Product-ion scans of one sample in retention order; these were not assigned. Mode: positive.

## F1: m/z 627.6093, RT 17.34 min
data <- data.frame(m_z = c(370.2897, 375.1528, 541.3041, 542.4156, 578.6849, 585.3597, 593.3351, 598.0969, 609.4756, 610.3183),
  y = c(23, 91, 46, 20, 29, 100, 17, 19, 43, 22))

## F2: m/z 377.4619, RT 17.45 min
data <- data.frame(m_z = c(183.0893, 227.1303, 251.1294, 252.1115, 253.1241, 283.1712, 293.1692, 294.1722, 297.2295, 307.1862),
  y = c(14, 12, 44, 12, 29, 15, 100, 20, 17, 27))

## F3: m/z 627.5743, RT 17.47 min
data <- data.frame(m_z = c(211.0235, 313.2200, 368.1311, 370.2013, 517.3219, 541.3290, 590.4503, 608.3243, 608.5756, 610.4012),
  y = c(63, 54, 85, 85, 62, 100, 54, 71, 51, 96))

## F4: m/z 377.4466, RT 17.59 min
data <- data.frame(m_z = c(227.1732, 237.1351, 251.1009, 253.1022, 283.2448, 293.1717, 294.1260, 297.2378, 307.1549, 335.2003),
  y = c(18, 12, 40, 21, 17, 100, 20, 15, 23, 13))

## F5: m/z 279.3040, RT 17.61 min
data <- data.frame(m_z = c(121.1052, 135.1465, 145.0699, 149.0125, 169.0365, 177.0177, 179.9462, 181.1242, 208.0358, 209.0389),
  y = c(17, 27, 17, 28, 24, 30, 38, 27, 100, 46))

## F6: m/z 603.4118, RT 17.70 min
data <- data.frame(m_z = c(247.1046, 263.1779, 265.2437, 321.1486, 454.7144, 495.3822, 534.6165, 584.3817, 585.1619, 585.3938),
  y = c(34, 22, 100, 23, 23, 23, 21, 22, 26, 30))

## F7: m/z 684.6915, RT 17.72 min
data <- data.frame(m_z = c(268.8915, 355.0209, 356.0286, 356.9731, 358.9955, 428.5248, 428.9951, 429.9989, 430.9566, 445.0496),
  y = c(4, 25, 8, 5, 4, 4, 100, 37, 11, 4))

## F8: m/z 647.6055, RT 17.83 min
data <- data.frame(m_z = c(235.0213, 291.0670, 329.1280, 330.1310, 347.1385, 385.2090, 441.2359, 442.2097, 591.3141, 592.2959),
  y = c(11, 15, 13, 8, 16, 35, 100, 20, 50, 21))

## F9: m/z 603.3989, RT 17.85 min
data <- data.frame(m_z = c(247.1376, 265.2521, 527.5326, 529.4697, 545.3956, 558.2786, 559.3674, 578.8344, 584.1296, 585.1663),
  y = c(60, 100, 49, 34, 43, 29, 32, 27, 22, 25))

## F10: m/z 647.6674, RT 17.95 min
data <- data.frame(m_z = c(234.9774, 291.0555, 329.1267, 347.1663, 385.1614, 386.2019, 441.2529, 442.2329, 591.3037, 592.2877),
  y = c(17, 19, 12, 19, 42, 13, 100, 38, 62, 22))

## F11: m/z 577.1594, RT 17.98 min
data <- data.frame(m_z = c(263.2429, 313.2835, 504.5144, 554.8990, 557.1345, 559.3062, 560.3517, 564.5228, 571.5850, 575.3611),
  y = c(32, 100, 42, 37, 39, 54, 37, 34, 38, 97))

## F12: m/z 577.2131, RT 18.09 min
data <- data.frame(m_z = c(263.2457, 265.1825, 265.3217, 279.0853, 313.2618, 367.0842, 554.1229, 556.1511, 559.0923, 575.4667),
  y = c(39, 82, 44, 31, 100, 27, 34, 27, 31, 88))

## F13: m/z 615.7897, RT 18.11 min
data <- data.frame(m_z = c(337.2836, 503.1967, 523.4033, 524.3394, 541.4008, 545.3234, 596.4251, 597.3876, 598.3715, 599.3499),
  y = c(13, 13, 11, 13, 14, 10, 13, 100, 50, 9))

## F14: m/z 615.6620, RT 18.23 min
data <- data.frame(m_z = c(337.2474, 475.2983, 505.2964, 523.3235, 534.6492, 541.2917, 578.9319, 580.4757, 597.3612, 598.3718),
  y = c(19, 13, 15, 19, 15, 12, 18, 13, 100, 65))

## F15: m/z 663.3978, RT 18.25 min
data <- data.frame(m_z = c(336.0705, 495.2305, 496.1600, 497.0691, 549.1998, 551.2235, 552.2543, 607.3110, 608.2379, 646.2294),
  y = c(14, 50, 26, 10, 10, 84, 54, 100, 42, 8))

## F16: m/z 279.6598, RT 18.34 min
data <- data.frame(m_z = c(148.0023, 153.0195, 180.0514, 181.0499, 182.0120, 208.0873, 229.9956, 248.1004, 249.1410, 275.9846),
  y = c(5, 12, 100, 4, 14, 6, 4, 5, 4, 7))

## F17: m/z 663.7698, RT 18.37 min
data <- data.frame(m_z = c(495.2317, 496.1882, 549.1941, 551.2563, 552.2090, 553.1963, 565.7036, 599.8102, 607.2735, 608.2808),
  y = c(26, 9, 10, 96, 30, 11, 10, 7, 100, 38))

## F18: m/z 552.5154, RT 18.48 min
data <- data.frame(m_z = c(361.8644, 455.2127, 489.8988, 491.5559, 492.1395, 493.2425, 493.9283, 495.6864, 522.9764, 523.7130),
  y = c(100, 18, 15, 22, 16, 16, 19, 20, 16, 18))

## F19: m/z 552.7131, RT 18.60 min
data <- data.frame(m_z = c(361.8336, 362.8648, 453.1834, 455.1718, 491.0266, 491.9495, 493.1230, 493.8888, 494.7948, 523.4904),
  y = c(100, 21, 18, 31, 25, 29, 34, 18, 25, 20))

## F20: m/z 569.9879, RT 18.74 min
data <- data.frame(m_z = c(312.9427, 361.8389, 362.8675, 472.1335, 510.7523, 513.1516, 514.2414, 523.8049, 528.6366, 552.6858),
  y = c(9, 100, 11, 5, 7, 14, 19, 8, 8, 16))

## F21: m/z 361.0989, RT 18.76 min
data <- data.frame(m_z = c(150.9837, 260.9384, 261.8848, 262.9236, 271.8589, 297.0318, 330.7719, 341.2748, 342.6521, 345.1942),
  y = c(5, 9, 100, 13, 4, 6, 5, 12, 5, 5))

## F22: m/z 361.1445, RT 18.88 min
data <- data.frame(m_z = c(171.9700, 261.9207, 262.9359, 297.9769, 299.0226, 320.0219, 341.2595, 342.2994, 343.8994, 350.6781),
  y = c(8, 100, 7, 5, 5, 5, 12, 11, 6, 13))

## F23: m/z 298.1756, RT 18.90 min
data <- data.frame(m_z = c(153.0105, 179.1413, 180.0445, 182.0787, 191.9281, 197.9255, 252.8989, 279.1284, 280.0522, 281.1683),
  y = c(4, 2, 52, 4, 3, 3, 3, 11, 100, 7))

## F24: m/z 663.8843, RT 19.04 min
data <- data.frame(m_z = c(495.1943, 495.9594, 496.3555, 551.2374, 552.2505, 553.5612, 607.2706, 607.5586, 608.2938, 609.2728),
  y = c(34, 8, 26, 57, 46, 9, 100, 12, 47, 14))

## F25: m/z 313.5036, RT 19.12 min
data <- data.frame(m_z = c(111.0904, 121.0691, 123.1431, 151.1441, 161.1470, 179.9906, 223.0846, 238.2106, 267.1182, 296.8987),
  y = c(84, 64, 71, 48, 52, 44, 55, 44, 58, 100))

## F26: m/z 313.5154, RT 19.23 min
data <- data.frame(m_z = c(178.0217, 187.9903, 239.2096, 256.1157, 257.2350, 271.9279, 296.8041, 297.8346, 298.2524, 311.0363),
  y = c(42, 49, 100, 37, 46, 70, 50, 55, 56, 54))

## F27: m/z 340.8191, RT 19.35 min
data <- data.frame(m_z = c(111.1051, 163.1462, 213.1981, 247.1050, 249.1159, 277.1474, 293.7111, 295.0558, 322.0963, 323.0060),
  y = c(36, 36, 32, 34, 26, 33, 31, 80, 100, 47))

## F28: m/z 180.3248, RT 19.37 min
data <- data.frame(m_z = c(158.9407, 160.9317, 161.7711, 164.2726, 177.7579),
  y = c(100, 41, 7, 12, 16))

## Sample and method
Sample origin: Fungi
Instrument: amaZon X
Preparation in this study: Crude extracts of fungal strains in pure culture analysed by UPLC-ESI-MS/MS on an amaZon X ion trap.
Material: crude extract of pure fungal culture
Method: UPLC-ESI-MS/MS, amaZon X
Setting: root endosphere isolate
Data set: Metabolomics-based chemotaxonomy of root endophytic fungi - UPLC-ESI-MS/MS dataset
